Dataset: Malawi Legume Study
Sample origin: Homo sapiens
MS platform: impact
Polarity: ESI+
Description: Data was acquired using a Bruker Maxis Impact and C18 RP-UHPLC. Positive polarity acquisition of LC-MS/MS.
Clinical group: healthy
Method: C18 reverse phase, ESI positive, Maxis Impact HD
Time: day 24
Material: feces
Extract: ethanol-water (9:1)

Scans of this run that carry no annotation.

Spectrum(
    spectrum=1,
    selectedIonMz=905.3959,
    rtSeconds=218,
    mass=[905.394, 902.450, 891.361, 822.098, 812.631, 810.907, 766.575, 720.596, 668.540, 660.719, 646.289, 612.242, 611.226, 602.182, 598.284, 597.213, 594.099, 589.747, 572.215, 562.192, 557.207, 549.225, 538.554, 533.642, 473.653, 473.448, 461.687, 444.425, 435.911, 433.114, 351.073, 339.408, 317.938, 317.162, 263.142, 259.126],
    height=[100, 2, 2, 2, 2, 2, 2, 2, 2, 2, 2, 2, 2, 2, 3, 3, 2, 2, 2, 2, 2, 3, 2, 2, 3, 2, 2, 2, 3, 2, 2, 2, 2, 2, 2, 2]
)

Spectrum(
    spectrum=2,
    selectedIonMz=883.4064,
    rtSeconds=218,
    mass=[883.414, 804.211, 787.650, 780.882, 752.255, 642.172, 618.258, 617.251, 591.314, 590.261, 589.248, 549.146, 494.184, 479.231, 460.130, 440.194, 439.185, 422.155, 325.106, 325.075, 324.095, 323.091, 315.133, 309.176, 298.112, 295.095, 291.063, 280.074, 267.177, 263.067, 256.060, 251.143, 250.143, 249.036, 201.057, 122.062],
    height=[83, 5, 6, 8, 6, 6, 12, 80, 5, 10, 13, 5, 6, 5, 6, 17, 55, 19, 6, 5, 17, 100, 15, 8, 11, 8, 11, 6, 6, 8, 8, 6, 15, 6, 23, 7]
)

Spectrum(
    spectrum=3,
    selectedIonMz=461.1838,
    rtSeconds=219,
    mass=[461.183, 459.350, 459.298, 458.298, 458.264, 447.304, 441.265, 441.168, 437.210, 428.289, 424.121, 416.931, 408.013, 393.660, 376.165, 372.918, 372.163, 338.125, 336.083, 334.077, 323.139, 323.089, 321.093, 317.119, 305.119, 284.075, 280.077, 252.061, 216.020, 208.122, 186.128, 184.125, 162.007, 130.066, 128.066, 95.071],
    height=[100, 10, 7, 11, 10, 6, 8, 6, 6, 6, 7, 7, 6, 9, 7, 6, 8, 8, 6, 6, 7, 6, 6, 6, 7, 6, 13, 9, 6, 8, 6, 7, 6, 7, 6, 7]
)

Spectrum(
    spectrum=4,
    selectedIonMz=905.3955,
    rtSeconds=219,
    mass=[905.395, 903.373, 903.316, 891.394, 890.398, 890.364, 889.352, 876.303, 875.335, 859.869, 856.542, 855.466, 840.341, 813.100, 783.652, 783.252, 767.336, 757.901, 714.034, 668.275, 643.277, 641.230, 617.384, 611.250, 602.166, 598.219, 597.223, 596.223, 582.222, 501.585, 489.183, 411.224, 389.124, 373.280, 363.089, 345.073],
    height=[100, 2, 2, 2, 1, 1, 1, 1, 1, 1, 2, 1, 1, 1, 1, 1, 2, 1, 1, 1, 1, 1, 1, 2, 1, 2, 2, 1, 1, 1, 1, 1, 1, 2, 1, 1]
)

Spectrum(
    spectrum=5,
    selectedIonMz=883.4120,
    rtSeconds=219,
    mass=[883.419, 844.146, 623.222, 618.265, 617.247, 615.197, 615.000, 589.261, 581.234, 552.128, 537.646, 530.832, 493.190, 440.193, 439.183, 437.163, 423.198, 423.156, 422.161, 411.169, 404.155, 395.163, 341.118, 339.074, 324.093, 323.091, 315.139, 313.693, 311.123, 299.108, 291.073, 256.058, 250.144, 237.062, 201.056, 177.053],
    height=[51, 5, 5, 13, 48, 4, 6, 8, 5, 6, 5, 5, 5, 14, 41, 4, 4, 10, 10, 5, 4, 7, 5, 5, 24, 100, 9, 6, 5, 7, 8, 14, 7, 6, 7, 6]
)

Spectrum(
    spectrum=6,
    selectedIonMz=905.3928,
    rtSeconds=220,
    mass=[905.394, 903.411, 889.411, 887.788, 873.387, 840.743, 826.986, 783.335, 777.175, 771.656, 716.406, 715.129, 711.241, 708.438, 698.202, 685.538, 611.664, 609.222, 598.221, 592.275, 591.664, 570.319, 568.027, 562.020, 549.202, 542.268, 540.974, 518.423, 511.431, 475.182, 455.166, 381.075, 378.979, 378.182, 293.148, 282.097],
    height=[100, 8, 7, 6, 5, 5, 7, 5, 6, 5, 5, 6, 5, 5, 5, 5, 7, 6, 14, 5, 5, 5, 5, 6, 5, 6, 6, 5, 5, 8, 5, 9, 6, 6, 6, 5]
)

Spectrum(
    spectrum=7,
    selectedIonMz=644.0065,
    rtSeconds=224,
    mass=[642.437, 642.004, 641.255, 640.998, 625.045, 604.144, 602.028, 600.312, 593.317, 587.702, 579.645, 540.024, 539.994, 524.046, 516.582, 512.268, 492.754, 489.540, 474.117, 467.055, 416.129, 342.022, 267.054, 263.137, 257.123, 253.053, 245.125, 229.993, 215.059, 210.038, 184.007, 177.061, 155.080, 154.099, 104.052, 102.055],
    height=[61, 76, 66, 88, 63, 61, 59, 76, 83, 100, 68, 68, 66, 73, 59, 63, 66, 59, 61, 59, 78, 68, 73, 63, 66, 68, 56, 63, 63, 61, 73, 59, 78, 98, 83, 56]
)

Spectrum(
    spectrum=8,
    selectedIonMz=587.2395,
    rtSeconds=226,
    mass=[467.248, 466.236, 344.170, 343.166, 299.173, 283.144, 278.180, 211.122, 180.109, 164.071],
    height=[3, 9, 11, 100, 2, 3, 2, 3, 2, 3]
)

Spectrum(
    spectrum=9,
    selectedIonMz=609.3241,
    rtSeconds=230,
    mass=[609.332, 606.287, 587.224, 568.684, 557.130, 544.809, 533.657, 513.236, 485.243, 484.258, 482.135, 466.223, 451.266, 436.989, 429.224, 426.136, 346.804, 320.942, 304.172, 303.169, 302.074, 291.167, 275.039, 252.099, 227.060, 225.084, 188.158, 187.108, 182.079, 180.102, 180.066, 144.998, 138.057, 133.066, 110.973, 99.986],
    height=[33, 12, 7, 8, 13, 10, 8, 7, 9, 10, 8, 8, 8, 9, 9, 8, 7, 8, 16, 100, 9, 14, 7, 7, 8, 8, 7, 11, 13, 58, 13, 8, 7, 7, 8, 8]
)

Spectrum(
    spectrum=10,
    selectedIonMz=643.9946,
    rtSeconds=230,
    mass=[641.003, 636.325, 621.190, 620.024, 607.116, 604.994, 600.559, 597.362, 581.200, 578.036, 570.239, 567.227, 560.468, 555.358, 553.309, 540.003, 518.569, 470.949, 463.279, 453.143, 450.999, 443.488, 415.232, 386.154, 365.054, 359.131, 355.148, 353.257, 345.147, 301.147, 275.165, 247.122, 238.221, 235.148, 205.121, 86.087],
    height=[73, 83, 78, 93, 78, 88, 68, 100, 73, 68, 66, 88, 73, 71, 63, 68, 63, 66, 76, 71, 63, 83, 63, 73, 68, 66, 85, 68, 81, 93, 81, 61, 73, 61, 61, 73]
)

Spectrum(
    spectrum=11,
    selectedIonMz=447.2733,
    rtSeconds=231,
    mass=[447.273, 445.217, 425.105, 415.008, 412.294, 406.402, 398.169, 395.225, 387.244, 379.164, 377.698, 369.088, 355.019, 344.245, 341.251, 335.150, 300.090, 294.245, 292.030, 246.140, 243.117, 242.042, 225.165, 212.092, 205.021, 192.879, 190.954, 185.951, 177.047, 156.089, 155.114, 133.099, 130.076, 127.015, 117.036, 81.032],
    height=[100, 6, 5, 8, 5, 5, 6, 8, 5, 5, 8, 6, 6, 6, 11, 7, 7, 9, 6, 7, 5, 5, 5, 6, 6, 6, 5, 7, 6, 5, 13, 6, 7, 5, 5, 6]
)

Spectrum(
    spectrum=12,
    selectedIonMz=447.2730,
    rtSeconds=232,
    mass=[447.276, 445.120, 431.232, 430.284, 430.196, 413.306, 410.133, 401.470, 399.288, 397.306, 396.054, 386.261, 383.117, 361.185, 344.140, 339.230, 327.220, 326.928, 308.102, 288.115, 265.139, 255.083, 243.057, 239.078, 224.062, 207.122, 180.072, 177.054, 173.046, 161.133, 159.097, 159.075, 150.060, 135.013, 120.082, 93.071],
    height=[100, 9, 7, 6, 9, 18, 7, 11, 7, 8, 11, 9, 10, 9, 8, 9, 8, 7, 9, 7, 8, 7, 6, 10, 8, 6, 8, 15, 8, 7, 10, 6, 8, 6, 8, 9]
)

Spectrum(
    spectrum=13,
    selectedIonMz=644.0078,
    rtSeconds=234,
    mass=[644.013, 641.473, 641.378, 625.184, 621.487, 608.277, 589.610, 582.230, 579.175, 570.122, 569.676, 566.848, 539.683, 536.012, 501.831, 499.263, 486.524, 471.323, 467.083, 447.252, 446.170, 386.084, 373.033, 365.141, 353.138, 334.195, 298.175, 271.045, 268.178, 267.165, 245.184, 227.150, 189.142, 162.093, 147.043, 95.083],
    height=[100, 7, 6, 7, 10, 6, 7, 6, 9, 7, 6, 6, 7, 6, 8, 9, 6, 6, 8, 6, 7, 6, 8, 6, 8, 6, 6, 8, 8, 10, 6, 10, 7, 7, 8, 6]
)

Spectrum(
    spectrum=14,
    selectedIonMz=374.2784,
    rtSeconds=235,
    mass=[374.277, 357.268, 356.266, 355.263, 338.256, 337.253, 273.183, 261.186, 255.209, 254.202, 247.172, 245.159, 239.179, 215.184, 214.170, 213.164, 199.148, 198.139, 187.147, 185.132, 175.149, 173.133, 169.101, 161.131, 159.116, 157.100, 148.121, 145.102, 143.083, 133.099, 131.085, 119.086, 117.068, 109.100, 107.084, 105.072],
    height=[8, 6, 31, 100, 2, 4, 3, 5, 2, 2, 4, 4, 2, 2, 2, 11, 3, 2, 3, 3, 2, 3, 2, 3, 5, 3, 3, 8, 2, 6, 2, 3, 3, 4, 2, 4]
)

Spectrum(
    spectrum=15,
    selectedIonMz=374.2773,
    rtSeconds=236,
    mass=[374.280, 357.272, 356.268, 355.263, 337.251, 319.245, 313.212, 261.186, 247.172, 246.156, 245.153, 235.175, 227.180, 214.171, 213.165, 211.149, 209.135, 199.151, 197.128, 193.121, 187.147, 185.133, 175.147, 173.131, 171.116, 161.132, 159.116, 157.099, 147.115, 145.101, 135.116, 133.101, 119.085, 117.069, 107.086, 95.086],
    height=[10, 3, 23, 100, 4, 3, 3, 3, 3, 3, 5, 2, 2, 3, 16, 2, 3, 3, 3, 2, 2, 5, 4, 6, 3, 2, 3, 3, 4, 7, 3, 4, 3, 2, 2, 3]
)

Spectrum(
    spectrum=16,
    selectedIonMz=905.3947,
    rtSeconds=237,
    mass=[905.393, 903.373, 885.898, 855.765, 847.606, 805.439, 804.221, 802.025, 767.608, 744.086, 623.664, 622.801, 617.072, 614.264, 613.256, 581.184, 575.302, 564.149, 524.670, 522.912, 481.826, 431.287, 429.212, 417.205, 411.116, 391.182, 380.141, 373.273, 267.220, 266.191, 259.111, 258.108, 242.086, 238.749, 169.101, 162.980],
    height=[100, 3, 4, 4, 3, 3, 3, 4, 3, 3, 5, 3, 3, 5, 3, 3, 3, 3, 3, 4, 4, 3, 3, 4, 3, 3, 3, 3, 4, 3, 3, 4, 3, 4, 3, 3]
)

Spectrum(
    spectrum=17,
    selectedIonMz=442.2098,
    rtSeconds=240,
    mass=[442.211, 440.206, 433.182, 428.137, 405.279, 385.295, 353.865, 353.681, 353.188, 351.087, 344.662, 310.134, 308.093, 308.067, 305.187, 295.095, 293.145, 293.048, 268.175, 268.151, 267.171, 264.149, 251.176, 246.098, 225.105, 222.101, 205.063, 182.066, 179.068, 177.057, 163.031, 160.032, 150.120, 137.060, 131.089, 126.048],
    height=[84, 7, 7, 11, 7, 7, 7, 34, 40, 13, 9, 9, 13, 23, 8, 8, 20, 19, 8, 7, 32, 7, 7, 12, 7, 7, 8, 7, 16, 16, 10, 7, 7, 100, 8, 7]
)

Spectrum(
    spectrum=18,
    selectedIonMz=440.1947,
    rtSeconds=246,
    mass=[425.023, 420.971, 419.043, 418.954, 414.738, 413.214, 413.101, 393.146, 393.044, 386.979, 386.207, 383.968, 383.282, 361.274, 361.149, 328.004, 325.110, 325.073, 307.091, 291.138, 266.175, 265.154, 197.009, 195.142, 187.038, 179.065, 178.063, 177.055, 160.034, 153.095, 147.051, 145.092, 145.028, 119.074, 118.034, 117.032],
    height=[6, 6, 7, 6, 6, 9, 6, 10, 8, 10, 5, 7, 5, 5, 5, 5, 16, 7, 5, 11, 6, 6, 5, 7, 5, 11, 11, 100, 5, 6, 6, 8, 11, 5, 5, 9]
)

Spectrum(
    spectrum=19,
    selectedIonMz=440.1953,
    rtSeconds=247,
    mass=[424.361, 403.142, 399.066, 389.256, 368.270, 368.133, 365.293, 364.170, 344.873, 344.103, 327.716, 326.874, 325.114, 315.152, 301.210, 291.141, 265.148, 265.059, 257.056, 248.080, 247.933, 235.109, 223.950, 207.063, 197.090, 189.125, 181.155, 181.080, 178.056, 177.055, 161.130, 151.043, 149.054, 145.026, 128.986, 125.950],
    height=[12, 8, 7, 7, 6, 6, 6, 7, 6, 6, 7, 7, 16, 9, 7, 6, 7, 7, 11, 6, 8, 6, 8, 6, 7, 6, 6, 8, 12, 100, 6, 8, 6, 25, 7, 11]
)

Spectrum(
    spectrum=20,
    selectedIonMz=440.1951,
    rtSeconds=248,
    mass=[425.340, 422.216, 422.165, 405.260, 402.309, 392.023, 383.288, 366.290, 352.013, 351.144, 351.080, 349.268, 348.277, 347.277, 325.897, 309.082, 308.067, 300.835, 289.124, 284.968, 264.184, 189.159, 185.131, 178.061, 177.053, 170.982, 150.062, 149.059, 145.098, 145.027, 142.022, 128.064, 117.998, 117.031, 113.120, 93.068],
    height=[4, 4, 8, 3, 4, 3, 10, 3, 4, 3, 5, 3, 3, 3, 3, 3, 9, 3, 3, 5, 3, 3, 3, 5, 100, 3, 4, 3, 5, 16, 3, 3, 2, 4, 3, 5]
)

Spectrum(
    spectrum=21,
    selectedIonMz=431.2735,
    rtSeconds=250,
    mass=[431.275, 429.239, 408.465, 402.750, 402.277, 396.685, 392.741, 384.704, 378.106, 375.143, 373.277, 371.663, 360.172, 355.255, 353.172, 351.196, 350.078, 329.250, 327.916, 317.658, 313.114, 313.052, 255.080, 248.055, 245.193, 226.141, 225.163, 217.163, 216.059, 197.077, 183.149, 165.048, 155.000, 127.830, 124.079, 101.112],
    height=[100, 8, 6, 5, 6, 6, 6, 10, 5, 5, 8, 7, 5, 8, 5, 6, 5, 5, 5, 7, 7, 5, 5, 7, 5, 5, 5, 5, 5, 5, 6, 5, 6, 7, 6, 9]
)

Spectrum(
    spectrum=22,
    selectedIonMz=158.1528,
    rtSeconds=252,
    mass=[158.153, 153.000, 135.966, 135.946, 134.035, 125.001, 115.956, 114.969, 106.994, 103.096],
    height=[100, 7, 8, 7, 8, 12, 8, 7, 5, 7]
)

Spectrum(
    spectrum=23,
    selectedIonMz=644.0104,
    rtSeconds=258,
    mass=[644.011, 605.252, 603.021, 578.041, 557.018, 555.007, 539.293, 536.787, 530.994, 524.018, 521.995, 512.576, 487.162, 479.351, 465.832, 457.234, 449.065, 444.814, 393.191, 355.269, 331.041, 328.066, 315.046, 310.042, 303.168, 291.064, 274.930, 265.073, 261.117, 239.977, 233.129, 211.084, 190.034, 166.951, 116.072, 115.088],
    height=[100, 9, 6, 8, 10, 6, 7, 6, 11, 6, 7, 8, 10, 8, 6, 6, 6, 6, 6, 7, 8, 7, 7, 8, 6, 8, 7, 6, 6, 6, 9, 6, 6, 7, 7, 7]
)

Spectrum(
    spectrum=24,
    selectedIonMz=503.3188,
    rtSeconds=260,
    mass=[503.321, 501.370, 485.080, 483.352, 476.175, 457.098, 456.039, 441.425, 438.995, 434.189, 423.220, 417.896, 415.016, 399.969, 397.194, 385.194, 357.137, 335.169, 321.053, 302.942, 299.116, 299.056, 280.055, 257.121, 245.002, 240.928, 235.130, 213.000, 195.095, 194.884, 190.140, 183.959, 155.067, 127.089, 119.085, 99.987],
    height=[100, 18, 7, 12, 8, 10, 9, 7, 9, 10, 7, 8, 10, 10, 8, 7, 10, 10, 10, 11, 12, 8, 7, 7, 7, 7, 7, 10, 10, 8, 9, 8, 10, 10, 8, 10]
)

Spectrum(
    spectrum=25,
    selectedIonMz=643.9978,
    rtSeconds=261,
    mass=[644.006, 641.300, 640.996, 630.422, 627.300, 619.246, 605.780, 594.453, 593.916, 587.246, 585.915, 570.014, 563.532, 558.046, 545.349, 529.221, 479.398, 477.194, 467.156, 458.121, 437.686, 436.170, 423.195, 401.128, 393.061, 386.125, 375.971, 362.063, 359.195, 353.220, 350.188, 280.077, 265.147, 231.172, 179.136, 178.111],
    height=[100, 13, 11, 8, 10, 7, 6, 7, 7, 10, 8, 7, 9, 8, 6, 6, 12, 7, 9, 7, 7, 9, 8, 11, 8, 11, 13, 8, 6, 8, 8, 11, 6, 7, 7, 6]
)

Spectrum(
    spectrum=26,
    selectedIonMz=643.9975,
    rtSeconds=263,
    mass=[641.332, 618.927, 606.693, 598.127, 574.895, 558.989, 537.690, 533.035, 523.857, 522.881, 521.581, 518.175, 514.971, 510.267, 500.667, 499.284, 496.523, 494.452, 445.033, 440.696, 433.199, 427.062, 421.653, 352.064, 340.134, 306.119, 291.166, 288.055, 270.081, 261.069, 252.930, 247.036, 235.025, 177.021, 160.986, 117.036],
    height=[44, 62, 69, 49, 53, 87, 56, 42, 45, 42, 47, 44, 45, 45, 49, 58, 44, 44, 49, 44, 62, 47, 56, 58, 42, 45, 100, 47, 47, 45, 44, 45, 42, 62, 55, 58]
)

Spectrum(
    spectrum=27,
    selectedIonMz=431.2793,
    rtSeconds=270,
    mass=[431.276, 429.267, 429.199, 428.258, 426.955, 414.988, 413.262, 407.047, 405.178, 399.350, 399.207, 389.050, 365.223, 344.148, 330.165, 317.002, 315.844, 306.997, 306.150, 294.139, 285.243, 262.145, 257.107, 249.186, 242.115, 239.075, 227.123, 195.136, 186.936, 185.136, 176.101, 161.068, 159.001, 90.057, 86.096, 85.102],
    height=[100, 13, 5, 3, 3, 3, 3, 5, 3, 3, 3, 3, 3, 5, 3, 4, 3, 3, 4, 2, 3, 3, 3, 3, 3, 3, 3, 3, 3, 3, 3, 3, 3, 3, 3, 3]
)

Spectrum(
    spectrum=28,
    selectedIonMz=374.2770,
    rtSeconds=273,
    mass=[374.278, 357.269, 356.267, 355.263, 338.251, 337.254, 319.241, 273.186, 255.209, 254.203, 247.168, 245.153, 241.194, 240.183, 239.181, 227.180, 227.145, 213.163, 199.147, 187.149, 185.132, 183.117, 173.133, 171.116, 161.131, 159.118, 157.102, 147.119, 145.102, 143.085, 133.102, 131.086, 119.086],
    height=[10, 4, 28, 100, 2, 6, 2, 5, 2, 6, 4, 8, 2, 2, 9, 5, 3, 6, 6, 3, 3, 3, 3, 3, 3, 7, 3, 3, 5, 3, 4, 4, 3]
)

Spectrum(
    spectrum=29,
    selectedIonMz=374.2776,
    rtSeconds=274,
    mass=[374.278, 357.267, 356.267, 355.263, 337.248, 273.184, 259.166, 255.210, 254.204, 247.169, 245.155, 239.181, 227.173, 227.149, 213.165, 199.146, 185.131, 183.119, 171.115, 161.133, 159.116, 147.115, 145.101, 133.100, 131.086, 119.085],
    height=[8, 4, 23, 100, 8, 5, 2, 4, 3, 3, 5, 7, 3, 2, 7, 7, 5, 3, 4, 3, 6, 2, 3, 2, 2, 3]
)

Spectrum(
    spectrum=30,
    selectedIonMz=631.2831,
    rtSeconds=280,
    mass=[631.281, 629.373, 623.786, 612.978, 592.337, 587.299, 558.751, 521.203, 520.966, 508.240, 506.197, 493.200, 441.167, 441.124, 413.152, 402.149, 401.132, 389.044, 382.121, 365.140, 360.076, 357.279, 357.132, 349.024, 347.131, 347.108, 343.144, 341.116, 324.051, 303.167, 301.172, 292.990, 240.057, 222.046, 191.039, 173.129],
    height=[100, 10, 9, 9, 9, 9, 10, 14, 9, 9, 17, 9, 9, 11, 18, 14, 12, 10, 9, 53, 10, 12, 9, 11, 14, 11, 10, 12, 9, 13, 8, 8, 19, 9, 13, 12]
)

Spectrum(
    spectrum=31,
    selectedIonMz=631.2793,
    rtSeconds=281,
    mass=[631.279, 629.576, 611.307, 585.095, 574.604, 570.239, 569.124, 529.236, 525.227, 508.206, 506.153, 436.220, 433.751, 431.264, 413.238, 409.205, 402.142, 400.131, 383.126, 377.140, 367.956, 365.141, 360.136, 357.279, 356.141, 348.138, 347.130, 329.129, 327.109, 272.067, 271.154, 271.102, 240.052, 222.043, 213.972, 110.104],
    height=[100, 8, 8, 9, 12, 10, 8, 9, 8, 16, 9, 10, 9, 10, 9, 8, 13, 8, 15, 12, 8, 31, 10, 8, 24, 8, 27, 9, 10, 8, 9, 8, 14, 12, 10, 8]
)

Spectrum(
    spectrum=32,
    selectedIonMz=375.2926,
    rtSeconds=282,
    mass=[375.293, 373.276, 357.283, 356.268, 355.264, 355.223, 339.276, 335.181, 321.270, 316.156, 289.288, 285.058, 259.170, 257.233, 245.163, 243.216, 241.196, 237.998, 228.184, 216.188, 215.177, 209.145, 201.159, 200.160, 199.147, 189.164, 167.107, 161.135, 159.114, 152.114, 145.100, 143.067, 141.094, 136.933, 123.116, 121.099],
    height=[15, 76, 62, 59, 100, 8, 7, 9, 13, 7, 9, 7, 9, 8, 7, 7, 10, 13, 12, 8, 12, 9, 9, 9, 10, 9, 7, 16, 7, 8, 12, 8, 7, 7, 8, 8]
)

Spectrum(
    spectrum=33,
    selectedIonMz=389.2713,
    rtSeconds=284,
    mass=[389.267, 381.686, 374.286, 373.272, 371.265, 368.897, 355.265, 355.226, 353.247, 348.991, 346.237, 344.887, 344.261, 322.175, 318.144, 312.195, 295.203, 285.189, 264.172, 235.176, 229.161, 221.139, 212.160, 184.124, 183.149, 175.146, 165.092, 163.150, 159.118, 157.101, 147.117, 135.098, 125.099, 119.083, 116.061, 93.070],
    height=[100, 6, 7, 10, 5, 5, 6, 5, 9, 5, 6, 5, 6, 5, 7, 5, 5, 8, 7, 6, 7, 5, 5, 5, 5, 4, 5, 5, 6, 7, 6, 5, 5, 5, 4, 5]
)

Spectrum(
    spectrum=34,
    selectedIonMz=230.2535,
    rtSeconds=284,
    mass=[224.046, 212.234, 204.937, 203.110, 193.129, 190.120, 184.935, 167.046, 154.981, 87.028, 85.065],
    height=[39, 100, 71, 49, 78, 100, 51, 66, 54, 49, 46]
)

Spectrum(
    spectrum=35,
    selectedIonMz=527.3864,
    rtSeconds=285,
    mass=[527.382, 525.367, 516.978, 508.271, 497.587, 494.981, 492.232, 489.079, 487.039, 485.198, 485.100, 465.258, 448.240, 437.280, 409.213, 407.147, 357.300, 347.005, 241.162, 240.921, 233.158, 233.070, 222.081, 212.842, 212.103, 210.110, 197.045, 181.099, 179.083, 177.068, 171.152, 168.076, 160.114, 149.129, 121.101, 93.067],
    height=[100, 9, 13, 7, 7, 9, 8, 9, 13, 7, 8, 8, 8, 7, 9, 8, 8, 8, 9, 7, 9, 9, 10, 8, 9, 7, 8, 7, 7, 9, 9, 11, 8, 7, 9, 8]
)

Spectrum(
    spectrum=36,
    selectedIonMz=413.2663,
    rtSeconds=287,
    mass=[413.269, 411.225, 393.198, 390.004, 384.861, 380.942, 370.932, 348.424, 331.216, 324.850, 308.200, 308.085, 297.127, 290.060, 279.190, 272.226, 271.221, 257.102, 254.125, 248.097, 230.966, 158.105, 128.064, 102.051],
    height=[100, 13, 5, 5, 5, 5, 6, 9, 6, 9, 5, 7, 7, 5, 4, 13, 6, 5, 5, 5, 6, 6, 8, 7]
)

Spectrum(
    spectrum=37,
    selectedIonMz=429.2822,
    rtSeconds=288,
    mass=[429.286, 427.283, 413.313, 410.301, 407.142, 407.055, 405.105, 397.487, 396.098, 387.222, 383.019, 382.013, 369.175, 367.303, 347.126, 345.122, 332.903, 327.025, 323.978, 292.046, 285.171, 253.111, 234.979, 225.165, 199.143, 187.108, 179.991, 171.117, 166.081, 164.102, 161.133, 147.115, 141.128, 137.044, 124.071, 107.079],
    height=[100, 8, 12, 9, 10, 7, 8, 9, 8, 8, 9, 8, 7, 7, 8, 7, 7, 7, 9, 7, 6, 11, 8, 8, 7, 10, 10, 8, 6, 8, 7, 8, 7, 11, 7, 10]
)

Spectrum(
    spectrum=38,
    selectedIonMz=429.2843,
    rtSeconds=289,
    mass=[429.282, 413.304, 407.705, 396.297, 395.289, 394.843, 383.178, 369.186, 359.267, 324.876, 321.194, 306.159, 305.902, 303.021, 294.220, 289.912, 277.185, 275.144, 268.204, 256.199, 255.199, 253.182, 241.190, 240.107, 226.942, 222.996, 217.009, 184.975, 176.153, 168.062, 161.131, 144.982, 119.083, 109.105, 95.086, 93.107],
    height=[100, 36, 10, 4, 14, 5, 6, 4, 4, 7, 5, 4, 5, 5, 5, 7, 7, 7, 4, 4, 5, 8, 8, 5, 5, 5, 5, 4, 6, 4, 11, 6, 5, 6, 7, 7]
)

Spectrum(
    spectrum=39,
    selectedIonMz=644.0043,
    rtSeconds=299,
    mass=[644.005, 642.413, 641.543, 641.506, 641.013, 640.199, 639.054, 626.584, 614.188, 605.166, 601.039, 573.313, 573.141, 559.002, 547.984, 525.290, 513.237, 509.061, 441.268, 418.843, 404.887, 397.113, 385.323, 381.311, 339.269, 315.125, 311.011, 308.062, 300.992, 280.120, 269.252, 254.086, 195.090, 154.924, 129.102, 109.028],
    height=[100, 6, 6, 6, 17, 5, 6, 6, 6, 6, 7, 6, 6, 7, 7, 6, 6, 6, 8, 7, 6, 9, 6, 6, 6, 5, 6, 9, 7, 7, 9, 6, 6, 6, 13, 6]
)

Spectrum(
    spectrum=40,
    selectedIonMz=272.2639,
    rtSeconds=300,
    mass=[272.263, 270.177, 257.271, 256.266, 255.249, 255.099, 254.954, 254.248, 253.133, 250.936, 250.135, 248.149, 237.246, 236.236, 235.221, 234.024, 232.090, 230.144, 225.245, 224.235, 207.105, 201.205, 189.011, 181.085, 163.137, 151.077, 135.088, 121.101, 104.068, 101.060, 98.093, 96.087, 95.081, 93.062],
    height=[3, 4, 4, 21, 27, 3, 3, 100, 4, 3, 4, 4, 4, 5, 4, 3, 4, 6, 7, 11, 4, 4, 3, 4, 4, 6, 4, 6, 5, 3, 4, 3, 4, 4]
)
